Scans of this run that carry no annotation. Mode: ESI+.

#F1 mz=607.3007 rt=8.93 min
++++ 70-100%: 607.294
++ 10-30%: 200.953 / 547.266 / 605.396
+ 0-10%: 137.062 / 158.961 / 197.973 / 201.955 / 226.947 / 228.142 / 230.928 / 244.980 / 259.204 / 274.146 / 282.295 / 315.191 / 333.235 / 336.929 / 388.304 / 400.915 / 429.286 / 451.147 / 459.242 / 461.225 / 472.802 / 474.791 / 495.869 / 533.214 / 547.523 / 548.284 / 575.333 / 578.265 / 579.288 / 589.424 / 591.261 / 604.414

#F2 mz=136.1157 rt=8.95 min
++++ 70-100%: 121.091
++ 10-30%: 76.941 / 94.075 / 95.072 / 106.066 / 107.073 / 120.081 / 122.090 / 134.095 / 136.113
+ 0-10%: 104.061 / 120.881 / 121.905

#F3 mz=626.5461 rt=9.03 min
++++ 70-100%: 110.031 / 158.964 / 200.963 / 244.239 / 269.186 / 284.189 / 326.224 / 555.293
+++ 30-70%: 123.116 / 135.003 / 149.038 / 216.920 / 227.132 / 235.128 / 270.965 / 283.108 / 283.196 / 283.265 / 285.107 / 289.008 / 309.233 / 313.222 / 329.232 / 349.991 / 375.882 / 377.868 / 398.880 / 412.254 / 417.308 / 450.833 / 474.807 / 481.164 / 548.085 / 623.391 / 623.520 / 624.410

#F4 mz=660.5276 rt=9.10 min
++++ 70-100%: 518.493
+++ 30-70%: 262.253 / 500.483 / 519.499
++ 10-30%: 263.255 / 501.487 / 520.503
+ 0-10%: 105.070 / 111.115 / 133.097 / 155.140 / 165.162 / 193.084 / 193.211 / 203.185 / 211.199 / 226.959 / 245.228 / 257.268 / 262.915 / 264.120 / 265.960 / 295.189 / 446.428 / 472.477 / 501.780 / 502.510 / 516.513 / 598.461 / 599.459 / 602.462 / 603.449 / 608.834 / 619.864 / 641.511 / 642.502

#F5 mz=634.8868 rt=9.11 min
++++ 70-100%: 226.951
+++ 30-70%: 294.933
++ 10-30%: 158.966 / 200.958 / 216.912 / 252.143 / 252.870 / 255.851 / 266.138 / 267.273 / 272.928 / 294.140 / 295.199 / 298.917 / 301.728 / 340.864 / 390.849 / 425.221 / 460.246 / 569.310 / 600.851 / 631.422 / 632.425 / 632.913 / 633.154
+ 0-10%: 227.952 / 285.289 / 293.168 / 299.954 / 362.917 / 387.159 / 429.821 / 431.167 / 497.257 / 546.815 / 631.282

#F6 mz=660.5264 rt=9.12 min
++++ 70-100%: 500.482 / 518.491
+++ 30-70%: 262.253 / 519.500
++ 10-30%: 119.087 / 245.230 / 280.263 / 501.484 / 603.448
+ 0-10%: 108.090 / 109.100 / 133.100 / 135.123 / 161.136 / 250.934 / 256.271 / 258.119 / 263.259 / 265.234 / 276.941 / 281.263 / 310.281 / 321.301 / 365.214 / 414.922 / 443.256 / 446.429 / 519.589 / 520.492 / 525.289 / 557.479 / 599.450 / 602.501 / 604.446 / 626.227 / 641.510

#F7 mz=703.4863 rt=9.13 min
++++ 70-100%: 226.953
++ 10-30%: 90.981 / 114.902 / 120.990 / 125.100 / 173.134 / 174.929 / 216.930 / 227.952 / 228.962 / 239.125 / 242.923 / 289.137 / 296.949 / 323.137 / 336.933 / 362.930 / 363.934 / 365.081 / 365.188 / 365.785 / 366.291 / 379.201 / 416.907 / 425.139 / 430.911 / 444.312 / 446.307 / 530.295 / 564.335 / 571.829 / 633.439 / 641.462 / 701.154
+ 0-10%: 526.457 / 700.522

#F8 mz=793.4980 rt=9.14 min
++++ 70-100%: 793.489
++ 10-30%: 184.078 / 454.343 / 731.483 / 789.569 / 790.556
+ 0-10%: 146.104 / 185.077 / 208.001 / 225.923 / 265.188 / 270.978 / 331.232 / 386.142 / 403.257 / 413.047 / 413.281 / 449.233 / 455.311 / 457.369 / 491.266 / 517.271 / 518.290 / 521.164 / 521.282 / 526.827 / 542.653 / 563.342 / 568.872 / 587.588 / 590.801 / 619.343 / 651.584 / 746.482 / 788.932 / 791.583

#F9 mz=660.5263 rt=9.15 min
++++ 70-100%: 518.493
+++ 30-70%: 262.251 / 263.261 / 500.475 / 519.499
++ 10-30%: 111.122 / 142.026 / 190.905 / 200.961 / 219.918 / 246.234 / 262.921 / 280.269 / 314.964 / 320.181 / 320.220 / 320.865 / 320.951 / 321.122 / 322.129 / 325.269 / 350.226 / 433.372 / 466.840 / 478.792 / 501.480 / 501.593 / 502.484 / 504.521 / 507.094 / 519.435 / 603.456 / 604.441 / 605.289 / 642.507 / 658.363

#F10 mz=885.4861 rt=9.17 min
++++ 70-100%: 817.487
+++ 30-70%: 818.486
++ 10-30%: 270.982 / 583.290 / 584.289 / 819.480
+ 0-10%: 90.979 / 135.000 / 158.966 / 226.951 / 243.947 / 299.082 / 473.936 / 476.909 / 493.297 / 561.153 / 579.292 / 582.054 / 582.755 / 610.894 / 635.505 / 678.916 / 735.809 / 744.505 / 746.510 / 747.500 / 757.863 / 761.791 / 816.901 / 817.658 / 818.598 / 819.580 / 820.476 / 839.486 / 840.450 / 883.458

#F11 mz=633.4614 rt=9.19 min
++++ 70-100%: 226.953
+++ 30-70%: 119.088
++ 10-30%: 95.083 / 105.074 / 145.103 / 147.085 / 148.086 / 161.103 / 167.107 / 172.125 / 186.121 / 189.155 / 197.136 / 198.130 / 203.145 / 215.148 / 219.219 / 223.148 / 227.183 / 229.138 / 230.157 / 257.193 / 267.211 / 269.221 / 277.179 / 313.258 / 331.232 / 333.250 / 343.246 / 362.927 / 422.881 / 446.358 / 457.353 / 534.820 / 559.415 / 604.453

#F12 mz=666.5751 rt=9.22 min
++++ 70-100%: 277.176
+++ 30-70%: 95.087 / 111.117 / 121.104 / 123.081 / 158.961 / 163.148 / 171.063 / 184.074 / 198.018 / 279.157 / 293.015 / 293.291 / 297.212 / 321.194 / 326.893 / 348.252 / 373.256 / 409.830 / 456.876 / 464.796 / 508.871 / 560.467
++ 10-30%: 200.947 / 211.150 / 226.953 / 275.163 / 278.144 / 317.173 / 413.254 / 431.792 / 482.869 / 520.434 / 558.469 / 604.462 / 664.798

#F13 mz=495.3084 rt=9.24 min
++++ 70-100%: 495.301
+++ 30-70%: 158.965 / 226.948
++ 10-30%: 135.054 / 215.146 / 220.946 / 246.981 / 279.807 / 315.230 / 330.227 / 381.204 / 381.317 / 383.831
+ 0-10%: 353.217 / 360.847 / 413.254 / 426.306

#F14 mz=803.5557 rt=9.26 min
++++ 70-100%: 413.267
++ 10-30%: 301.142 / 414.270
+ 0-10%: 128.965 / 165.053 / 179.066 / 184.077 / 200.953 / 226.953 / 310.928 / 322.037 / 356.284 / 379.299 / 392.296 / 394.902 / 395.934 / 414.384 / 415.278 / 416.205 / 417.375 / 434.382 / 438.489 / 454.290 / 466.219 / 502.879 / 533.905 / 605.458 / 619.465 / 623.752 / 644.736 / 662.820 / 709.778 / 730.789 / 743.465 / 745.523 / 761.497

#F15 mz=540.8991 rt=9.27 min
++++ 70-100%: 200.955
+++ 30-70%: 226.957
++ 10-30%: 95.087 / 133.086 / 133.976 / 135.003 / 158.964 / 171.108 / 202.961 / 202.990 / 206.913 / 262.171 / 267.886 / 271.986 / 295.125 / 322.866 / 335.296 / 363.293 / 381.317 / 383.839 / 391.273 / 399.888 / 413.271 / 470.850 / 520.571 / 524.051 / 531.847
+ 0-10%: 335.004 / 336.928 / 390.847 / 406.815 / 475.360 / 521.184

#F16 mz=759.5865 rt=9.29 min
++++ 70-100%: 391.281
++ 10-30%: 158.964 / 392.287 / 404.921
+ 0-10%: 121.060 / 135.003 / 218.919 / 226.952 / 228.957 / 242.024 / 244.822 / 274.116 / 280.898 / 284.305 / 284.809 / 294.933 / 352.925 / 354.906 / 357.121 / 367.241 / 393.292 / 410.310 / 417.989 / 419.031 / 421.148 / 422.944 / 423.172 / 430.920 / 468.851 / 474.934 / 539.866 / 557.750 / 559.839 / 596.830 / 618.478 / 703.507

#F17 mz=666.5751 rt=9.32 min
++++ 70-100%: 226.950
+++ 30-70%: 109.104 / 123.012 / 158.962 / 162.115 / 177.166 / 229.204 / 232.130 / 242.941 / 252.229 / 257.969 / 277.133 / 277.179 / 293.298 / 297.208 / 298.199 / 325.165 / 326.883 / 328.890 / 340.133 / 357.140 / 362.921 / 391.184 / 393.320 / 434.887 / 444.849 / 479.268 / 506.876 / 531.446 / 549.135 / 558.742 / 560.460 / 575.199 / 603.484 / 605.481 / 664.427

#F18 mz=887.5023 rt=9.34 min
++++ 70-100%: 819.501
+++ 30-70%: 820.503
++ 10-30%: 406.802 / 527.316 / 645.791 / 809.501 / 818.634 / 821.515
+ 0-10%: 184.077 / 216.918 / 218.921 / 225.950 / 226.955 / 265.963 / 294.937 / 380.050 / 421.895 / 434.894 / 502.896 / 510.794 / 517.278 / 557.272 / 558.285 / 616.835 / 629.079 / 631.503 / 650.873 / 760.830 / 761.555 / 770.770 / 788.709 / 819.620 / 820.587 / 822.517 / 841.483 / 855.468

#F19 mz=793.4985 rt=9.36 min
++++ 70-100%: 184.073
+++ 30-70%: 226.952 / 331.235 / 515.271 / 520.291 / 606.493 / 790.565
++ 10-30%: 135.000 / 135.049 / 155.964 / 158.968 / 185.080 / 236.069 / 313.979 / 336.924 / 369.221 / 371.055 / 375.176 / 397.177 / 404.164 / 404.900 / 405.858 / 519.282 / 523.151 / 556.846 / 568.796 / 579.827 / 635.453 / 655.755 / 680.741 / 730.473 / 730.521 / 733.521 / 735.435 / 789.467 / 789.665

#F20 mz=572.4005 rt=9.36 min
++++ 70-100%: 266.139
+++ 30-70%: 248.127 / 400.248 / 401.255 / 460.265 / 461.277 / 462.300 / 512.358
++ 10-30%: 133.111 / 162.044 / 174.130 / 180.041 / 187.105 / 199.094 / 202.131 / 216.024 / 220.139 / 230.114 / 237.110 / 249.127 / 267.147 / 275.191 / 304.037 / 317.161 / 402.250 / 437.183 / 454.351 / 462.270 / 502.421 / 503.372 / 513.372 / 514.372 / 525.256 / 545.363 / 556.226 / 569.256

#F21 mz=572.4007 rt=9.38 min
++++ 70-100%: 572.392
+++ 30-70%: 248.128 / 266.138 / 460.265 / 512.371
++ 10-30%: 131.086 / 175.113 / 202.129 / 249.128 / 434.885 / 461.269 / 513.380
+ 0-10%: 132.079 / 137.096 / 147.079 / 220.133 / 226.958 / 230.928 / 239.091 / 267.119 / 267.142 / 288.119 / 301.910 / 317.186 / 326.907 / 369.195 / 371.166 / 398.876 / 400.246 / 408.890 / 416.166 / 418.247 / 437.191 / 528.293 / 538.764 / 569.312

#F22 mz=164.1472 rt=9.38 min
++++ 70-100%: 135.104
+++ 30-70%: 134.098 / 136.110 / 148.109
++ 10-30%: 94.067 / 105.074 / 107.070 / 117.073 / 120.081 / 121.083 / 122.063 / 130.102 / 133.089 / 148.087 / 149.124 / 164.148
+ 0-10%: 150.129 / 156.825

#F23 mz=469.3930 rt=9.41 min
++++ 70-100%: 200.960
+++ 30-70%: 84.950 / 129.984 / 133.980 / 135.000 / 135.081 / 158.965 / 159.101 / 165.165 / 241.068 / 265.960 / 405.670 / 412.824
++ 10-30%: 399.266 / 461.832 / 466.845 / 467.529

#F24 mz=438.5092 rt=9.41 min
++++ 70-100%: 438.504
+ 0-10%: 174.964 / 186.219 / 188.103 / 214.262 / 222.909 / 242.287 / 251.086 / 252.130 / 264.897 / 266.873 / 278.871 / 330.885 / 364.249 / 401.173

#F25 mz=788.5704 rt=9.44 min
++++ 70-100%: 184.075
+++ 30-70%: 729.478
++ 10-30%: 107.089 / 155.184 / 185.072 / 226.958 / 241.052 / 270.990 / 293.211 / 355.114 / 378.914 / 379.917 / 415.192 / 527.854 / 723.484 / 730.481 / 788.564
+ 0-10%: 183.844 / 216.918 / 243.058 / 243.939 / 295.937 / 309.986 / 366.850 / 375.944 / 399.258 / 406.235 / 420.897 / 431.915 / 446.910 / 447.922 / 448.845 / 513.328 / 583.517 / 605.497 / 624.827

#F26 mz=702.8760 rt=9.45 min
++++ 70-100%: 226.952
++ 10-30%: 90.973 / 109.108 / 119.086 / 158.964 / 200.952 / 270.975 / 294.940 / 311.214 / 331.192 / 362.351 / 362.926 / 429.321 / 430.918 / 437.167 / 519.157 / 582.888 / 592.857 / 664.822
+ 0-10%: 149.970 / 174.958 / 223.179 / 265.956 / 294.983 / 329.239 / 336.916 / 421.224 / 440.226 / 451.877 / 502.854 / 522.817 / 556.860 / 624.867 / 633.438 / 672.541 / 687.555

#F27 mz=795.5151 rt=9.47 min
++++ 70-100%: 184.073
++ 10-30%: 134.998 / 185.080 / 226.956 / 430.928 / 519.286
+ 0-10%: 158.965 / 159.968 / 183.866 / 186.077 / 200.954 / 225.068 / 270.981 / 295.164 / 322.092 / 325.164 / 362.925 / 403.276 / 404.916 / 422.876 / 434.889 / 497.307 / 499.006 / 518.291 / 519.321 / 522.300 / 547.749 / 590.282 / 660.462 / 684.479 / 711.185 / 711.668 / 725.538 / 735.527 / 793.488 / 793.566

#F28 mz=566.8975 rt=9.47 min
++++ 70-100%: 226.951
+++ 30-70%: 158.967
++ 10-30%: 240.922 / 311.235
+ 0-10%: 146.981 / 159.191 / 159.963 / 200.946 / 211.095 / 227.925 / 227.958 / 249.165 / 300.874 / 308.188 / 310.302 / 311.316 / 314.265 / 362.336 / 366.904 / 382.295 / 390.848 / 427.270 / 448.221 / 453.367 / 509.314 / 518.513 / 550.450 / 564.388

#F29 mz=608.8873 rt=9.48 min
++++ 70-100%: 200.953
++ 10-30%: 109.102 / 135.006 / 165.139 / 173.123 / 187.154 / 226.958 / 270.979 / 322.163 / 336.927 / 365.305 / 407.274
+ 0-10%: 105.072 / 237.165 / 247.212 / 249.146 / 254.877 / 265.982 / 270.003 / 276.268 / 310.943 / 323.161 / 327.130 / 333.231 / 335.261 / 355.940 / 369.294 / 381.280 / 383.288 / 417.349 / 434.309 / 436.327 / 473.372 / 544.800 / 605.376 / 606.429

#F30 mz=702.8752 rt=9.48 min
++++ 70-100%: 226.952
+++ 30-70%: 158.966 / 362.926
++ 10-30%: 178.144 / 188.105 / 194.125 / 259.249 / 294.941 / 319.177 / 336.921 / 410.889 / 412.832 / 430.906 / 438.503 / 446.332 / 551.239 / 609.830 / 623.515 / 641.462 / 666.912 / 669.927
+ 0-10%: 152.981 / 200.949 / 207.129 / 239.972 / 363.928 / 366.127 / 400.898 / 427.278 / 455.230 / 508.237 / 516.250 / 567.320 / 572.390 / 645.440 / 700.478

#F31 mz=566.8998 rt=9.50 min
++++ 70-100%: 226.952
+++ 30-70%: 158.965
++ 10-30%: 90.985 / 228.962 / 294.933 / 327.329 / 344.854 / 414.196
+ 0-10%: 164.917 / 191.109 / 205.110 / 214.988 / 226.981 / 227.952 / 230.922 / 282.282 / 293.212 / 297.910 / 304.913 / 309.160 / 312.286 / 323.262 / 352.872 / 405.855 / 422.864 / 432.838 / 449.250 / 462.991 / 474.084 / 498.251 / 501.192 / 521.851 / 532.846 / 561.492 / 563.385 / 564.381

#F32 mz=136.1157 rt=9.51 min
++++ 70-100%: 121.090
+++ 30-70%: 120.082
++ 10-30%: 106.067 / 122.091 / 134.098 / 136.114
+ 0-10%: 91.058 / 91.074 / 92.049 / 93.070 / 94.067 / 102.929 / 103.054 / 107.070 / 108.078 / 115.054 / 116.929 / 118.070 / 119.060 / 120.116 / 121.137 / 122.995 / 123.092 / 129.107

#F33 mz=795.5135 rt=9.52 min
++++ 70-100%: 795.503
+++ 30-70%: 184.074
++ 10-30%: 226.949 / 737.512 / 792.599
+ 0-10%: 125.007 / 158.965 / 201.156 / 266.977 / 282.924 / 381.284 / 388.880 / 409.153 / 437.217 / 439.363 / 458.344 / 471.301 / 472.953 / 519.295 / 520.297 / 523.119 / 539.301 / 639.071 / 657.359 / 658.306 / 682.794 / 684.808 / 685.751 / 693.486 / 728.410 / 738.483 / 739.530 / 792.565 / 792.590 / 792.844 / 793.527

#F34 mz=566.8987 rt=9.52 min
++++ 70-100%: 226.953
+++ 30-70%: 158.965
++ 10-30%: 227.952 / 244.971
+ 0-10%: 141.067 / 146.983 / 148.954 / 159.953 / 200.958 / 216.915 / 227.832 / 230.931 / 277.172 / 294.946 / 298.910 / 300.902 / 303.133 / 303.188 / 327.339 / 337.177 / 372.883 / 376.863 / 381.296 / 389.261 / 397.264 / 415.209 / 420.220 / 456.331 / 506.288 / 520.828 / 523.229 / 565.386

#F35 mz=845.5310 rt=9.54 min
++++ 70-100%: 270.976
+++ 30-70%: 158.978 / 216.921 / 226.950 / 294.973 / 343.853 / 404.925 / 421.899 / 436.864 / 438.893 / 446.420 / 455.358 / 466.165 / 476.092 / 496.866 / 515.329 / 517.301 / 518.278 / 526.804 / 534.851 / 567.828 / 576.215 / 614.908 / 652.549 / 665.469 / 667.499 / 670.190 / 685.803 / 707.740 / 719.820 / 760.840 / 789.496 / 814.564 / 841.533 / 841.641
++ 10-30%: 592.800

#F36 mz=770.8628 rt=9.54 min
++++ 70-100%: 226.955
+++ 30-70%: 184.077 / 362.926 / 430.914
++ 10-30%: 107.964 / 189.169 / 200.952 / 270.986 / 294.937 / 295.944 / 303.233 / 363.927 / 365.941 / 391.042 / 408.903 / 413.267 / 431.936 / 477.321 / 481.138 / 495.301 / 595.074 / 611.065 / 637.899 / 708.480 / 720.482
+ 0-10%: 158.958 / 174.950 / 301.206 / 405.293 / 441.309 / 469.251 / 560.935 / 567.402 / 589.336 / 634.862 / 767.579

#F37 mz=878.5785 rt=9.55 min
++++ 70-100%: 184.074
++ 10-30%: 185.078 / 265.960 / 336.929 / 392.345 / 404.909 / 427.929 / 430.907 / 458.331 / 467.184 / 472.910 / 474.933 / 515.297 / 587.863 / 608.760 / 814.583
+ 0-10%: 158.965 / 216.921 / 226.953 / 272.142 / 362.940 / 469.926 / 488.812 / 538.908 / 540.883 / 548.822 / 570.882 / 608.878 / 617.467 / 676.894 / 728.824 / 744.835 / 745.498 / 810.548 / 835.814 / 876.668

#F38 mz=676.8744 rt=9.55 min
++++ 70-100%: 200.953
+++ 30-70%: 336.929
++ 10-30%: 95.087 / 135.005 / 201.167 / 226.953 / 227.964 / 268.933 / 270.987 / 271.988 / 279.100 / 294.942 / 311.225 / 317.133 / 320.260 / 342.213 / 373.225 / 392.274 / 397.237 / 399.179 / 404.929 / 405.341 / 430.915 / 438.504 / 441.309 / 447.821 / 460.246 / 494.062 / 534.450 / 555.467 / 612.847 / 617.480 / 618.407 / 638.930 / 674.479
+ 0-10%: 337.934

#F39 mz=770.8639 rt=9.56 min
++++ 70-100%: 226.953 / 362.927
+++ 30-70%: 184.077 / 430.912
++ 10-30%: 98.994 / 158.964 / 185.079 / 223.099 / 227.954 / 243.938 / 293.104 / 294.942 / 327.066 / 329.240 / 360.197 / 362.428 / 365.968 / 405.290 / 408.880 / 413.269 / 441.239 / 460.204 / 481.248 / 498.903 / 539.303 / 562.550 / 563.527 / 590.308 / 591.784 / 600.257 / 617.850 / 638.831 / 643.487 / 767.589 / 767.636 / 768.480

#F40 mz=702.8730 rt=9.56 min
++++ 70-100%: 226.953
+++ 30-70%: 362.923
++ 10-30%: 158.964 / 294.937
+ 0-10%: 135.005 / 171.100 / 181.087 / 200.958 / 208.901 / 219.113 / 227.959 / 228.957 / 276.951 / 277.292 / 290.947 / 310.938 / 346.909 / 362.849 / 363.927 / 381.184 / 423.868 / 424.905 / 430.854 / 430.926 / 432.889 / 438.505 / 446.320 / 471.116 / 497.107 / 498.896 / 529.366 / 555.173 / 592.806 / 631.368 / 633.450 / 700.381

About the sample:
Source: Acropora yongei
Instrument: maXis
Study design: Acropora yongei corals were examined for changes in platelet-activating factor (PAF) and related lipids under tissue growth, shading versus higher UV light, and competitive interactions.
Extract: 70% methanol
Material: coral tissue extract
Method: C18 UPLC, positive ESI, maXis Q-TOF
Study: Coral response to environmental and endogenous stimuli
Tags: coral, bleaching, growth, ontogeny
